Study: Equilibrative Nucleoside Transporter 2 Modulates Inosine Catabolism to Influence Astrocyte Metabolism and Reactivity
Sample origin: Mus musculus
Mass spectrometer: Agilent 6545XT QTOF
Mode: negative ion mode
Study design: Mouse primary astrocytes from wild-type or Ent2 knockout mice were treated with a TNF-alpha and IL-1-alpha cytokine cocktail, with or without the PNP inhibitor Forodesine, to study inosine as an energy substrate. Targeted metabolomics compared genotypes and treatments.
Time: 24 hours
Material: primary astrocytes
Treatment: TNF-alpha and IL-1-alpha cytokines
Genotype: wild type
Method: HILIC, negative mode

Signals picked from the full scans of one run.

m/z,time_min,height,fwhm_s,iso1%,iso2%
78.0,5.96,3.2e2,12,-,-
294.0,6.00,3.3e2,8,-,-
164.0,6.03,3.5e2,8,-,-
62.0,6.04,2.8e2,4,-,-
197.0,6.09,3.3e2,8,-,-
136.9,6.13,3.4e2,5,-,-
62.0,6.14,2.8e2,4,-,-
164.0,6.18,3.3e2,3,-,-
669.1,6.24,3.3e2,2,-,-
192.0,6.40,2.4e2,5,-,-
164.0,6.53,3.2e2,6,-,-
175.0,6.71,3.4e2,5,-,-
159.1,6.73,3.6e2,5,-,-
155.9,6.79,3.3e2,7,-,-
435.1,6.96,2.7e2,2,-,-
80.9,7.05,2.9e2,3,-,-
199.0,7.06,2.8e2,4,-,-
189.0,7.12,3.0e2,5,-,-
156.9,7.13,2.9e2,6,-,-
417.1,7.19,3.3e2,30,-,-
179.0,7.19,2.9e2,9,-,-
189.0,7.42,3.2e2,11,-,-
156.9,7.44,3.1e2,17,-,-
164.0,7.53,3.2e2,7,-,-
179.0,7.54,3.0e2,2,-,-
99.9,7.72,3.5e2,5,-,-
199.0,7.81,3.3e2,3,-,-
265.1,7.81,2.5e2,6,-,-
179.0,7.89,3.2e2,39,-,-
99.9,7.90,2.6e2,5,-,-
156.9,7.97,3.5e2,35,-,-
344.0,8.01,2.6e2,5,-,-
120.0,8.04,2.6e2,5,-,-
265.1,8.08,3.0e2,5,-,-
292.9,8.12,3.4e2,2,-,-
257.0,8.12,2.8e2,2,-,-
99.9,8.14,3.2e2,13,-,-
483.7,8.22,2.4e2,3,-,-
120.0,8.32,3.1e2,10,-,-
295.0,8.37,3.2e2,9,-,-
265.1,8.39,3.0e2,10,-,-
80.9,8.40,2.9e2,9,-,-
303.5,8.43,2.7e2,3,-,-
483.4,8.45,3.3e2,4,-,-
344.0,8.52,3.6e2,20,-,-
257.0,8.54,3.5e2,8,-,-
97.0,8.68,3.5e2,3,-,-
80.9,8.72,2.8e2,5,-,-
508.1,8.87,2.4e2,5,-,-
97.0,8.92,3.2e2,9,-,-
233.0,8.93,2.9e2,11,-,-
195.9,8.96,2.9e2,8,-,-
80.9,8.98,2.7e2,8,-,-
120.0,9.01,3.4e2,20,-,-
516.6,9.08,2.6e2,5,-,-
208.0,9.12,2.9e2,8,-,-
120.0,9.13,3.4e2,8,-,-
83.0,9.14,3.3e2,17,-,-
463.1,9.15,3.0e2,6,-,-
463.1,9.26,2.8e2,4,-,-
256.1,9.28,2.4e2,3,-,-
295.0,9.29,2.7e2,3,-,-
97.0,9.32,2.7e2,6,-,-
516.6,9.33,3.6e2,6,-,-
195.9,9.35,3.5e2,19,-,-
167.0,9.37,3.1e2,3,-,-
484.1,9.41,2.8e2,3,-,-
233.0,9.44,2.7e2,11,-,-
167.0,9.45,2.4e2,4,-,-
469.1,9.48,2.3e2,7,-,-
179.0,9.49,3.5e2,10,-,-
303.5,9.51,3.4e2,7,-,-
195.9,9.53,3.5e2,5,-,-
295.0,9.58,2.9e2,10,-,-
303.5,9.65,3.3e2,5,-,-
347.1,9.65,3.2e2,13,-,-
179.0,9.66,3.5e2,5,-,-
167.0,9.75,2.7e2,8,-,-
260.1,9.76,2.4e2,6,-,-
233.0,9.78,3.3e2,23,-,-
517.1,9.83,2.5e2,2,-,-
303.5,9.85,2.8e2,8,-,-
416.1,9.86,3.1e2,4,-,-
179.0,10.01,3.2e2,13,-,-
463.4,10.01,2.7e2,4,-,-
83.0,10.03,3.2e2,8,-,-
97.0,10.03,2.8e2,5,-,-
489.4,10.06,2.9e2,7,-,-
256.1,10.09,2.5e2,3,-,-
195.9,10.12,3.5e2,14,-,-
80.9,10.12,2.9e2,4,-,-
167.0,10.15,2.9e2,3,-,-
260.1,10.19,2.9e2,8,-,-
233.0,10.20,3.2e2,10,-,-
85.0,10.26,3.4e2,9,-,-
80.9,10.29,2.6e2,4,-,-
111.0,10.30,3.4e2,8,-,-
469.1,10.30,3.4e2,9,-,-
256.1,10.30,2.5e2,9,-,-
301.0,10.31,2.9e2,7,-,-
477.4,10.33,3.1e2,5,-,-
167.0,10.44,2.9e2,13,-,-
434.1,10.49,2.8e2,4,-,-
489.4,10.53,3.3e2,7,-,-
347.1,10.57,2.8e2,11,-,-
195.9,10.61,3.2e2,2,-,-
195.9,10.69,2.8e2,2,-,-
489.4,10.70,3.3e2,6,-,-
85.0,10.71,3.4e2,5,-,-
301.0,10.76,3.1e2,6,-,-
167.0,10.79,3.5e2,9,-,-
416.1,10.82,3.0e2,3,-,-
404.1,10.84,2.7e2,9,-,-
247.1,10.85,3.0e2,6,-,-
489.7,10.85,2.3e2,3,-,-
489.7,10.95,3.5e2,4,-,-
434.1,10.97,2.7e2,7,-,-
478.4,10.97,2.7e2,3,-,-
179.0,11.01,3.5e2,4,-,-
281.5,11.01,3.0e2,4,-,-
85.0,11.03,3.5e2,13,-,-
195.9,11.05,2.9e2,7,-,-
179.0,11.10,3.1e2,7,-,-
97.0,11.18,2.3e2,2,-,-
195.9,11.23,2.6e2,8,-,-
426.6,11.27,3.0e2,4,-,-
335.9,11.30,2.7e2,6,-,-
396.9,11.33,3.5e2,17,-,-
256.1,11.33,2.7e2,10,-,-
247.1,11.34,3.4e2,10,-,-
517.6,11.35,2.6e2,3,-,-
395.1,11.38,3.2e2,5,-,-
281.5,11.40,3.4e2,2,-,-
467.0,11.40,2.9e2,13,-,-
337.9,11.41,2.9e2,6,-,-
462.6,11.42,3.3e2,17,-,-
360.9,11.43,3.2e2,3,-,-
335.9,11.43,3.1e2,10,-,-
434.1,11.44,3.5e2,14,-,-
391.1,11.44,2.7e2,8,-,-
425.6,11.45,3.5e2,6,-,-
256.1,11.45,2.9e2,6,-,-
404.1,11.45,3.6e2,6,-,-
525.1,11.46,2.9e2,2,-,-
195.9,11.49,2.5e2,5,-,-
544.4,11.50,2.6e2,5,-,-
634.1,11.52,3.1e2,14,-,-
517.6,11.54,2.7e2,3,-,-
372.1,11.55,2.5e2,3,-,-
237.6,11.55,3.6e2,6,-,-
419.1,11.56,2.9e2,8,-,-
434.1,11.58,3.5e2,18,-,-
404.1,11.59,3.0e2,10,-,-
425.6,11.59,2.9e2,5,-,-
426.6,11.60,3.0e2,9,-,-
489.1,11.61,3.6e2,10,-,-
155.9,11.61,3.0e2,5,-,-
391.1,11.64,2.9e2,6,-,-
419.1,11.65,3.0e2,4,-,-
451.8,11.65,2.7e2,8,-,-
717.1,11.68,3.2e2,9,-,-
163.1,11.69,3.4e2,7,-,-
525.1,11.69,2.9e2,7,-,-
469.4,11.69,3.4e2,6,-,-
634.1,11.69,2.7e2,6,-,-
87.0,11.69,2.5e2,4,-,-
525.1,11.74,2.2e2,4,-,-
281.5,11.75,3.2e2,20,-,-
462.7,11.79,3.1e2,12,-,-
251.0,11.79,2.7e2,5,-,-
471.6,11.79,2.4e2,5,-,-
80.9,11.79,2.6e2,5,-,-
434.1,11.82,2.5e2,9,-,-
469.4,11.86,3.2e2,11,-,-
483.1,11.87,3.0e2,8,-,-
467.1,11.93,3.2e2,18,-,-
85.0,11.94,2.9e2,3,-,-
373.1,11.96,2.5e2,5,-,-
608.1,12.04,2.6e2,5,-,-
126.9,12.08,3.2e2,21,-,-
608.1,12.09,2.7e2,5,-,-
78.9,12.09,3.3e2,2,-,-
489.7,12.09,3.2e2,10,-,-
489.4,12.11,3.3e2,7,-,-
265.1,12.23,3.5e2,10,-,-
489.4,12.24,3.3e2,5,-,-
99.0,12.38,2.6e2,4,-,-
471.7,12.38,2.6e2,5,-,-
416.1,12.42,3.1e2,3,-,-
231.0,12.58,2.9e2,3,-,-
194.9,12.62,3.3e2,6,-,-
126.9,12.63,2.9e2,9,-,-
136.9,12.63,2.5e2,5,-,-
477.4,12.65,3.2e2,5,-,-
120.0,12.67,2.9e2,4,-,-
416.1,12.75,2.6e2,3,-,-
78.0,12.81,3.1e2,7,-,-
126.9,12.84,2.8e2,5,-,-
517.1,12.89,3.6e2,9,-,-
231.0,12.96,3.5e2,4,-,-
80.9,13.18,2.6e2,3,-,-
257.9,13.19,3.2e2,5,-,-
483.7,13.23,3.3e2,11,-,-
69.0,13.38,3.4e2,5,-,-
131.0,13.40,3.3e2,15,-,-
231.0,13.45,3.0e2,24,-,-
69.0,13.58,3.4e2,12,-,-
189.0,13.72,2.7e2,4,-,-
191.0,13.83,3.4e2,7,-,-
189.0,13.86,2.5e2,5,-,-
121.0,13.87,2.8e2,2,-,-
131.0,14.01,2.6e2,2,-,-
231.0,14.06,2.5e2,7,-,-
197.0,14.20,3.0e2,13,-,-
197.0,14.27,2.8e2,12,-,-
201.0,14.32,2.9e2,4,-,-
147.0,14.33,3.5e2,5,-,-
157.0,14.43,2.8e2,3,-,-
69.0,14.47,3.1e2,12,-,-
157.0,14.51,2.9e2,4,-,-
131.0,14.52,3.1e2,6,-,-
157.0,14.67,2.6e2,3,-,-
283.3,14.81,2.7e2,5,-,-
157.0,14.93,3.2e2,10,-,-
157.0,15.18,3.3e2,6,-,-
283.3,15.26,2.4e2,4,-,-
121.0,15.27,2.5e2,7,-,-
113.0,15.29,2.6e2,7,-,-
69.0,15.41,3.3e2,12,-,-
231.0,15.43,2.7e2,3,-,-
87.0,15.45,2.5e2,7,-,-
83.0,15.53,3.4e2,5,-,-
121.0,15.59,3.5e2,6,-,-
69.0,15.76,3.5e2,12,-,-
231.0,15.76,3.1e2,6,-,-
157.0,15.84,2.5e2,8,-,-
131.0,15.90,2.8e2,4,-,-
